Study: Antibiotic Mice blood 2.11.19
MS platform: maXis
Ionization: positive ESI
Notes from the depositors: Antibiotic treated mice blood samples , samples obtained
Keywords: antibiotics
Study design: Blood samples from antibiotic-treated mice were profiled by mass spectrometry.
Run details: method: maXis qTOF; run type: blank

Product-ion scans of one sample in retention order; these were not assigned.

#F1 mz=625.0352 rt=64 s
mz:
623.0320 622.0298 558.0209 541.0069 540.0030 477.9894 475.9955 455.9851 413.9763 393.9705
Relative intensity:
0.27 1.00 0.04 0.03 0.12 0.06 0.04 0.03 0.02 0.03

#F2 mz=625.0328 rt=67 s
mz:
623.0322 622.0297 558.0188 541.0099 540.0046 477.9861 475.9951 455.9883 413.9779 393.9690
Relative intensity:
0.26 1.00 0.04 0.03 0.15 0.06 0.03 0.04 0.02 0.03

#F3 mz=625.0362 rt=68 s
mz:
623.0315 622.0281 558.0113 541.0060 540.0043 477.9892 475.9910 455.9896 413.9747 393.9693
Relative intensity:
0.28 1.00 0.05 0.02 0.13 0.05 0.03 0.03 0.02 0.02

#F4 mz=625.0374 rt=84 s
mz:
623.0329 622.0287 558.0143 541.0087 540.0054 477.9880 475.9941 455.9853 393.9698 331.9549
Relative intensity:
0.28 1.00 0.06 0.03 0.17 0.09 0.04 0.03 0.05 0.03

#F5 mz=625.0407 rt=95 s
mz:
623.0306 622.0287 558.0168 540.0067 477.9907 475.9908 455.9887 415.9731 393.9678 351.9587
Relative intensity:
0.28 1.00 0.06 0.17 0.06 0.05 0.04 0.03 0.04 0.03

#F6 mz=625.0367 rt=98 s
mz:
623.0335 622.0292 558.0202 541.0087 540.0054 477.9886 455.9891 413.9760 393.9690 331.9545
Relative intensity:
0.29 1.00 0.05 0.03 0.14 0.05 0.03 0.03 0.04 0.03

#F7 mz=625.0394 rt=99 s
mz:
623.0316 622.0289 558.0199 541.0128 540.0076 477.9888 475.9930 455.9865 415.9744 413.9749
Relative intensity:
0.27 1.00 0.05 0.03 0.13 0.06 0.03 0.03 0.03 0.03

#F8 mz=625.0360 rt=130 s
mz:
623.0323 622.0291 558.0174 541.0079 540.0060 477.9908 475.9944 455.9913 415.9708 393.9697
Relative intensity:
0.30 1.00 0.04 0.02 0.14 0.07 0.03 0.03 0.04 0.04

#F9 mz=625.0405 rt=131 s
mz:
623.0333 622.0279 558.0195 541.0087 540.0073 477.9881 475.9944 455.9888 413.9783 393.9707
Relative intensity:
0.28 1.00 0.05 0.03 0.12 0.06 0.03 0.02 0.02 0.03

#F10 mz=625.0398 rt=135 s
mz:
623.0314 622.0294 558.0193 541.0115 540.0065 477.9917 475.9960 455.9871 415.9726 393.9709
Relative intensity:
0.26 1.00 0.05 0.03 0.15 0.07 0.04 0.03 0.03 0.04

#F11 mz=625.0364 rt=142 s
mz:
623.0329 622.0292 558.0168 541.0078 540.0059 477.9901 475.9945 455.9872 415.9722 393.9698
Relative intensity:
0.28 1.00 0.06 0.03 0.17 0.08 0.05 0.05 0.03 0.06

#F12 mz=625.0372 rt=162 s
mz:
623.0291 622.0286 558.0168 541.0100 540.0056 477.9862 475.9923 455.9894 413.9772 393.9683
Relative intensity:
0.26 1.00 0.05 0.04 0.17 0.07 0.04 0.03 0.04 0.05

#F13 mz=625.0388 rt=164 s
mz:
623.0317 622.0302 558.0143 541.0071 540.0039 477.9923 475.9937 455.9898 415.9733 393.9694
Relative intensity:
0.30 1.00 0.06 0.03 0.16 0.06 0.03 0.03 0.02 0.03

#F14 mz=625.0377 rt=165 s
mz:
623.0332 622.0294 558.0173 541.0060 540.0082 477.9909 475.9904 455.9872 393.9728 331.9543
Relative intensity:
0.27 1.00 0.05 0.03 0.19 0.08 0.05 0.04 0.04 0.04

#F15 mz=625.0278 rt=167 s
mz:
623.0319 622.0289 558.0204 541.0140 540.0088 477.9901 475.9968 455.9897 393.9765 331.9521
Relative intensity:
0.26 1.00 0.06 0.02 0.15 0.07 0.03 0.04 0.03 0.03

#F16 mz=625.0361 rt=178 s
mz:
623.0325 622.0286 558.0145 541.0131 540.0060 477.9889 475.9928 455.9851 415.9716 393.9692
Relative intensity:
0.31 1.00 0.05 0.03 0.14 0.06 0.04 0.03 0.02 0.04

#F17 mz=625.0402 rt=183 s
mz:
623.0311 622.0295 558.0137 541.0106 540.0062 477.9881 475.9917 455.9844 415.9671 393.9698
Relative intensity:
0.27 1.00 0.05 0.03 0.14 0.07 0.05 0.03 0.03 0.05

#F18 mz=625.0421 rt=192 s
mz:
623.0302 622.0288 558.0133 541.0110 540.0039 477.9889 475.9934 455.9885 415.9707 393.9685
Relative intensity:
0.27 1.00 0.05 0.04 0.14 0.06 0.03 0.03 0.02 0.04

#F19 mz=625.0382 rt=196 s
mz:
623.0337 622.0297 558.0176 541.0133 540.0070 477.9901 475.9953 455.9875 413.9734 393.9693
Relative intensity:
0.30 1.00 0.07 0.03 0.15 0.06 0.04 0.03 0.03 0.04

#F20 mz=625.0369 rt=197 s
mz:
623.0337 622.0294 558.0147 541.0061 540.0046 477.9908 475.9948 455.9900 415.9756 393.9717
Relative intensity:
0.27 1.00 0.05 0.04 0.15 0.07 0.03 0.04 0.03 0.04

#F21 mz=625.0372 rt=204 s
mz:
623.0336 622.0289 558.0195 541.0063 540.0060 477.9892 475.9917 455.9890 415.9688 393.9744
Relative intensity:
0.26 1.00 0.05 0.02 0.14 0.07 0.03 0.03 0.02 0.04

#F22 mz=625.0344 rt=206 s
mz:
623.0298 622.0276 558.0145 541.0087 540.0057 477.9911 475.9925 455.9850 415.9690 393.9706
Relative intensity:
0.28 1.00 0.06 0.03 0.16 0.08 0.05 0.03 0.03 0.06

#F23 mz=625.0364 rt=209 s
mz:
623.0317 622.0305 558.0145 541.0080 540.0065 477.9914 475.9955 455.9901 393.9707 289.9435
Relative intensity:
0.28 1.00 0.04 0.03 0.14 0.07 0.03 0.03 0.04 0.02

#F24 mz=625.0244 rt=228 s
mz:
623.0330 622.0297 558.0206 541.0091 540.0061 477.9879 475.9951 455.9923 415.9675 393.9714
Relative intensity:
0.31 1.00 0.03 0.04 0.13 0.07 0.04 0.02 0.02 0.02

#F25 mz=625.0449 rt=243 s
mz:
623.0328 622.0300 558.0181 541.0142 540.0060 477.9918 475.9943 455.9863 415.9721 393.9711
Relative intensity:
0.31 1.00 0.05 0.04 0.12 0.07 0.03 0.03 0.03 0.04

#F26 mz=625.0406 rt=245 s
mz:
623.0321 622.0288 558.0202 541.0070 540.0061 477.9893 475.9865 455.9902 413.9762 393.9703
Relative intensity:
0.35 1.00 0.07 0.04 0.21 0.08 0.04 0.04 0.04 0.05

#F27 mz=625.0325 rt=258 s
mz:
623.0313 622.0284 558.0168 541.0127 540.0075 477.9887 475.9924 455.9875 413.9769 393.9726
Relative intensity:
0.27 1.00 0.05 0.03 0.13 0.04 0.04 0.03 0.02 0.04

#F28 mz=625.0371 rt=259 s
mz:
623.0322 622.0287 558.0228 540.0034 477.9893 475.9926 455.9875 415.9742 413.9785 393.9676
Relative intensity:
0.29 1.00 0.04 0.14 0.07 0.03 0.04 0.03 0.04 0.03

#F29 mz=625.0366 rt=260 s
mz:
623.0297 622.0276 558.0203 541.0103 540.0051 477.9878 475.9940 455.9868 413.9734 393.9706
Relative intensity:
0.24 1.00 0.05 0.03 0.15 0.07 0.03 0.04 0.03 0.05

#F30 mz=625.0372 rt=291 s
mz:
623.0326 622.0287 558.0169 541.0118 540.0034 477.9892 475.9966 455.9901 415.9702 393.9689
Relative intensity:
0.26 1.00 0.05 0.04 0.16 0.07 0.04 0.06 0.03 0.04

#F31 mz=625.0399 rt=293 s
mz:
623.0329 622.0278 558.0179 541.0098 540.0079 477.9876 475.9910 455.9826 393.9687 331.9563
Relative intensity:
0.30 1.00 0.05 0.04 0.14 0.06 0.05 0.03 0.04 0.03

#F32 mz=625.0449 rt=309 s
mz:
623.0333 622.0289 558.0176 541.0027 540.0067 477.9862 475.9925 415.9709 413.9776 393.9718
Relative intensity:
0.27 1.00 0.04 0.03 0.13 0.05 0.05 0.03 0.03 0.04

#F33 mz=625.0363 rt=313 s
mz:
623.0299 622.0274 558.0117 540.0048 477.9893 475.9875 455.9864 413.9789 393.9706 331.9519
Relative intensity:
0.24 1.00 0.05 0.15 0.08 0.03 0.04 0.03 0.03 0.03

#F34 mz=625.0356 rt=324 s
mz:
623.0327 622.0286 558.0179 541.0145 540.0041 477.9907 475.9906 455.9853 415.9702 393.9712
Relative intensity:
0.24 1.00 0.03 0.04 0.15 0.06 0.04 0.04 0.04 0.04

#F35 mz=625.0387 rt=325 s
mz:
623.0312 622.0292 621.9445 558.0182 541.0042 540.0062 477.9935 475.9926 415.9721 413.9744
Relative intensity:
0.27 1.00 0.03 0.05 0.04 0.16 0.06 0.03 0.04 0.04

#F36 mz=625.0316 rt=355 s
mz:
623.0322 622.0293 558.0125 541.0084 540.0064 477.9909 475.9922 455.9915 413.9773 331.9515
Relative intensity:
0.26 1.00 0.05 0.03 0.15 0.07 0.03 0.04 0.04 0.03

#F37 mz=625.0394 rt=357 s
mz:
623.0327 622.0300 558.0149 540.0058 477.9866 475.9931 455.9814 415.9738 413.9767 393.9701
Relative intensity:
0.29 1.00 0.05 0.16 0.07 0.04 0.03 0.03 0.03 0.04

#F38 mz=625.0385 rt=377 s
mz:
623.0323 622.0292 558.0182 541.0070 540.0070 477.9869 475.9888 415.9744 413.9783 393.9688
Relative intensity:
0.31 1.00 0.03 0.03 0.13 0.07 0.03 0.03 0.03 0.04

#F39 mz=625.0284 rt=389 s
mz:
623.0321 622.0278 558.0184 541.0107 540.0078 477.9948 475.9951 455.9877 415.9699 393.9732
Relative intensity:
0.26 1.00 0.05 0.04 0.13 0.04 0.02 0.03 0.03 0.04

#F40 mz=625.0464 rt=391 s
mz:
623.0314 622.0289 558.0177 541.0078 540.0067 477.9894 475.9908 413.9736 393.9669 331.9543
Relative intensity:
0.28 1.00 0.04 0.02 0.15 0.06 0.04 0.03 0.03 0.03

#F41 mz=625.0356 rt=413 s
mz:
623.0311 622.0285 558.0176 541.0051 540.0059 477.9885 475.9925 455.9866 415.9718 393.9722
Relative intensity:
0.27 1.00 0.05 0.03 0.15 0.08 0.03 0.02 0.03 0.04

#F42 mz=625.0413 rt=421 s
mz:
623.0328 622.0300 558.0174 541.0089 540.0052 477.9859 475.9898 415.9698 393.9700 331.9560
Relative intensity:
0.33 1.00 0.05 0.03 0.15 0.07 0.06 0.03 0.04 0.04

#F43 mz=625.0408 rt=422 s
mz:
623.0291 622.0296 558.0233 541.0073 540.0080 477.9897 475.9958 455.9906 393.9698 331.9547
Relative intensity:
0.28 1.00 0.04 0.04 0.19 0.07 0.04 0.04 0.04 0.03

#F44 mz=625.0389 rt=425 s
mz:
623.0312 622.0291 558.0173 541.0093 540.0052 477.9871 475.9986 413.9775 393.9702 331.9556
Relative intensity:
0.26 1.00 0.06 0.03 0.16 0.06 0.04 0.02 0.06 0.03

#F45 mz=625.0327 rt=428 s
mz:
623.0317 622.0260 558.0127 540.0071 477.9886 475.9980 455.9853 413.9782 393.9689 331.9561
Relative intensity:
0.24 1.00 0.04 0.12 0.05 0.03 0.03 0.02 0.04 0.02

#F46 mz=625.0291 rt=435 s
mz:
623.0326 622.0308 558.0165 541.0056 540.0066 477.9931 476.0002 455.9856 415.9700 393.9659
Relative intensity:
0.31 1.00 0.05 0.03 0.18 0.06 0.03 0.04 0.03 0.03

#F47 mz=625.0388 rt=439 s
mz:
623.0322 622.0287 558.0162 541.0042 540.0037 477.9917 475.9943 455.9825 393.9668 351.9584
Relative intensity:
0.24 1.00 0.05 0.04 0.18 0.05 0.04 0.03 0.05 0.03

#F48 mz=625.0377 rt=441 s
mz:
623.0324 622.0300 558.0181 541.0084 540.0067 477.9915 475.9892 455.9899 415.9748 393.9707
Relative intensity:
0.28 1.00 0.05 0.04 0.15 0.06 0.03 0.05 0.03 0.05

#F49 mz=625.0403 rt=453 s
mz:
623.0292 622.0278 558.0140 541.0070 540.0068 477.9895 475.9896 455.9901 413.9752 393.9728
Relative intensity:
0.28 1.00 0.05 0.04 0.14 0.06 0.04 0.04 0.03 0.04

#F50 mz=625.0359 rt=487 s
mz:
623.0303 622.0280 558.0121 541.0102 540.0072 477.9882 475.9934 455.9915 393.9691 331.9531
Relative intensity:
0.27 1.00 0.05 0.04 0.14 0.07 0.03 0.04 0.05 0.04

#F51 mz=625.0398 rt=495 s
mz:
623.0300 622.0289 558.0114 541.0131 540.0083 477.9902 475.9970 455.9880 415.9706 393.9684
Relative intensity:
0.29 1.00 0.05 0.03 0.15 0.08 0.03 0.04 0.03 0.03

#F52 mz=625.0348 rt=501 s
mz:
623.0308 622.0298 558.0189 541.0126 540.0054 477.9859 455.9890 415.9757 413.9719 393.9696
Relative intensity:
0.34 1.00 0.07 0.03 0.17 0.05 0.04 0.04 0.05 0.05

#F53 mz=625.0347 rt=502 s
mz:
623.0351 622.0291 558.0205 541.0100 540.0055 477.9926 475.9939 455.9898 393.9707 351.9585
Relative intensity:
0.26 1.00 0.07 0.05 0.17 0.07 0.06 0.04 0.05 0.03

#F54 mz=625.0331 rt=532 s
mz:
623.0325 622.0306 621.9462 558.0167 541.0022 540.0051 477.9895 475.9975 455.9890 393.9703
Relative intensity:
0.31 1.00 0.03 0.05 0.06 0.19 0.08 0.03 0.04 0.05

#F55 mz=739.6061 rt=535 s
mz:
420.7922 382.3060 381.2959 367.7821 366.8185 365.7807 364.8330 362.8269 357.9141 312.7927
Relative intensity:
0.06 0.17 1.00 0.08 0.06 0.12 0.08 0.20 0.05 0.05

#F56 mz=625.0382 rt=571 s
mz:
623.0313 622.0276 558.0160 541.0095 540.0066 477.9963 475.9965 455.9903 351.9594 331.9493
Relative intensity:
0.31 1.00 0.07 0.03 0.13 0.06 0.06 0.04 0.04 0.04

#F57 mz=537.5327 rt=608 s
mz:
336.7947 318.7923 300.2538 299.3053 283.2822 282.2790 281.2955 256.2525 194.0858 95.0850
Relative intensity:
0.05 0.07 0.05 0.19 0.38 1.00 0.16 0.05 0.04 0.04

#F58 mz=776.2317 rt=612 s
mz:
429.0918 371.1004 360.0229 359.0238 357.0647 356.0688 355.0690 299.0616 285.0106 223.0638
Relative intensity:
0.29 0.48 0.17 0.38 0.22 0.43 1.00 0.68 0.24 0.52

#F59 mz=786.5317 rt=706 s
mz:
663.4534 607.3958 552.3466 551.3290 495.2510 437.2135 194.9991 125.1019 124.0871 122.0971
Relative intensity:
0.14 0.27 0.06 0.15 0.09 0.06 0.06 0.07 1.00 0.10

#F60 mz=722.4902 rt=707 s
mz:
685.4335 664.4556 663.4521 608.4028 607.3846 553.3276 552.3325 551.3221 496.2709 495.2635
Relative intensity:
0.28 0.20 0.60 0.29 0.74 0.14 0.50 0.97 0.19 1.00

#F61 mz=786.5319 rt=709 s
mz:
664.4583 663.4542 608.3845 607.3790 552.3311 551.3296 495.2549 125.0870 124.0866 123.0890
Relative intensity:
0.07 0.12 0.05 0.18 0.06 0.22 0.08 0.13 1.00 0.14
